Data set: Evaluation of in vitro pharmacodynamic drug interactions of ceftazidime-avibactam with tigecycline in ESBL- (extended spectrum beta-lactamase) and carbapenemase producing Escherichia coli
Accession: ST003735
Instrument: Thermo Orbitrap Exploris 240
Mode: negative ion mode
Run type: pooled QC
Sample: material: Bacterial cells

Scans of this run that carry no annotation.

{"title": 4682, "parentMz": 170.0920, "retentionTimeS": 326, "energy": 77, "mz": [153.0656,170.0922,72.0093,109.0759,97.0758], "abundance": [100,62,48,17,10]}

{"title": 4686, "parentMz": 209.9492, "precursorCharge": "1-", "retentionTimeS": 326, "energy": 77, "mz": [61.9885,209.9499,99.0040,54.9679], "abundance": [100,12,5,5]}

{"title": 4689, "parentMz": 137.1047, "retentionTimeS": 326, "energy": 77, "mz": [137.1048,136.8631,137.1324,137.0831,136.8915,137.0770,137.0691,137.1486], "abundance": [100,4,1,1,1,1,1,1]}

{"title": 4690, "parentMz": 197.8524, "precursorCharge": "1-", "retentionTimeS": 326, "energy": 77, "mz": [61.9885,45.9936], "abundance": [100,4]}

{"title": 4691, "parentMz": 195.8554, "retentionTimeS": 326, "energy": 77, "mz": [61.9884], "abundance": [100]}

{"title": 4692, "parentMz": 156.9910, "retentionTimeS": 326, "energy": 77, "mz": [59.0139,52.0759,137.9478,140.8758], "abundance": [100,6,6,6]}

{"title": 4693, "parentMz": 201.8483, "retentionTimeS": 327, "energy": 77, "mz": [61.9884,59.0139,60.0174,93.9328], "abundance": [100,33,4,4]}

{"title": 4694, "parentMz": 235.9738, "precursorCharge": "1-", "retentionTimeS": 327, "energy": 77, "mz": [59.0140,51.5606,68.3094,66.6660,65.2196,61.8047,82.8327], "abundance": [100,10,10,9,9,9,8]}

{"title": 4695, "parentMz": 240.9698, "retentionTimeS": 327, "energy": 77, "mz": [59.0139,61.9884,152.8811,130.9830,110.9774], "abundance": [100,13,10,8,8]}

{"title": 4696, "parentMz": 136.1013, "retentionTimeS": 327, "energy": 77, "mz": [136.1011,48.5264,57.3766,57.9579], "abundance": [100,9,8,8]}

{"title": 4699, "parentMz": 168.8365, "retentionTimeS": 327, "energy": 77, "mz": [168.8367,142.8774,55.0364,72.9213], "abundance": [100,5,5,5]}

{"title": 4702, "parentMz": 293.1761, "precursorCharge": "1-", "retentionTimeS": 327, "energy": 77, "mz": [221.1546,220.1466,236.1057,192.1154,71.0138,140.8803,164.0874], "abundance": [100,59,59,9,8,6,6]}
